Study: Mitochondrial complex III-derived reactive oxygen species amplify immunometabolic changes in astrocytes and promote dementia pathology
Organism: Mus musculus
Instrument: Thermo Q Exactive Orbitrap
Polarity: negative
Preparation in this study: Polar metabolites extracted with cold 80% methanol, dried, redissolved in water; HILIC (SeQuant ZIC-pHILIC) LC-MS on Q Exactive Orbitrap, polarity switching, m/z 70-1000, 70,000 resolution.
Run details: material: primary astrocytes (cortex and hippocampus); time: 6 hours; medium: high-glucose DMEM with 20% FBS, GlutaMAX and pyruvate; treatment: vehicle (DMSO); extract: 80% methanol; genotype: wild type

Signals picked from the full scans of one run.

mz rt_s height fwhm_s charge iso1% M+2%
135.045 673 3.2e5 406 - - -
306.100 673 2.7e5 19 - - -
672.208 673 9.6e4 8 - - -
334.126 673 8.6e4 13 - - -
979.290 673 7.3e4 11 - - -
244.059 673 6.8e4 12 - - -
525.118 673 5.8e4 8 - - -
232.082 673 5.5e4 13 - - -
249.036 673 5.5e4 13 - - -
291.027 673 5.2e4 74 - - -
350.049 673 4.8e4 11 - - -
180.030 673 3.8e4 8 - - -
121.041 673 3.7e4 9 - - -
333.059 674 1.9e5 38 - - -
243.098 674 1.9e5 14 - - -
304.060 674 1.6e5 24 - - -
426.161 674 8.2e4 13 - - -
139.017 674 8.0e4 49 - - -
207.051 674 7.7e4 82 - - -
354.052 674 7.3e4 11 - - -
199.170 674 6.9e4 84 - - -
547.102 674 4.9e4 14 - - -
116.934 674 3.4e4 12 - - -
76.521 675 3.2e5 17 - - -
818.204 675 1.3e5 13 1 40 -
511.124 675 1.2e5 17 - - -
114.002 675 5.5e4 40 - - -
167.046 675 4.6e4 19 - - -
143.108 676 1.2e5 96 - - -
364.022 676 1.1e5 12 - - -
636.144 676 8.5e4 12 - - -
555.115 676 7.2e4 13 - - -
254.078 676 7.0e4 14 - - -
233.154 676 5.8e4 82 - - -
366.019 676 5.5e4 9 - - -
122.033 676 4.8e4 11 - - -
177.034 676 4.4e4 13 - - -
87.055 676 4.2e4 11 - - -
571.132 676 3.8e4 8 - - -
587.119 676 3.8e4 14 - - -
210.088 676 3.8e4 11 - - -
360.070 676 3.4e4 9 - - -
388.066 677 2.1e5 12 1 25 -
404.052 677 1.5e5 13 1 34 -
123.009 677 1.4e5 102 - - -
230.022 677 1.3e5 15 - - -
123.902 677 1.2e5 38 - - -
241.012 677 1.1e5 17 - - -
325.097 677 9.1e4 13 - - -
185.082 677 7.5e4 60 - - -
391.020 677 6.8e4 20 - - -
388.000 677 6.7e4 13 - - -
82.041 677 6.2e4 81 - - -
384.091 677 6.2e4 13 - - -
386.002 677 5.5e4 9 - - -
637.125 677 5.4e4 8 - - -
256.236 677 4.6e4 9 - - -
228.099 677 4.3e4 6 - - -
386.016 677 4.2e4 11 - - -
163.051 677 3.6e4 15 - - -
122.025 678 4.4e5 17 - - -
277.050 678 1.1e5 14 - - -
548.095 678 5.2e4 7 - - -
258.062 678 4.0e4 6 - - -
149.061 678 3.6e4 14 - - -
635.140 680 3.5e5 11 - - -
406.001 680 2.8e5 11 1 19 -
306.048 680 1.4e5 20 - - -
270.101 680 1.1e5 74 - - -
325.990 680 6.7e4 9 - - -
636.128 680 5.9e4 13 - - -
125.900 680 4.4e4 14 - - -
178.044 680 3.4e4 12 - - -
403.059 681 4.0e5 15 - - -
611.198 681 1.9e5 9 - - -
657.110 681 9.5e4 13 - - -
114.936 681 8.6e4 32 - - -
633.180 681 7.6e4 8 - - -
794.264 681 7.1e4 9 - - -
334.071 681 6.6e4 13 - - -
344.032 681 6.4e4 15 - - -
305.930 681 6.2e4 15 - - -
260.088 681 6.0e4 12 - - -
176.035 681 4.3e4 21 - - -
326.097 682 1.1e5 14 - - -
305.099 682 1.0e5 13 - - -
156.001 682 9.2e4 84 - - -
377.001 682 8.7e4 8 - - -
327.076 682 6.7e4 11 - - -
263.088 682 6.7e4 7 - - -
426.035 682 5.8e4 26 - - -
157.062 682 5.5e4 35 - - -
576.159 682 5.1e4 8 - - -
295.093 682 4.8e4 11 - - -
227.202 682 4.7e4 13 - - -
163.015 682 3.7e4 11 - - -
135.050 682 3.6e4 14 - - -
554.176 683 1.2e5 8 - - -
475.112 683 9.0e4 12 - - -
335.074 683 9.0e4 11 - - -
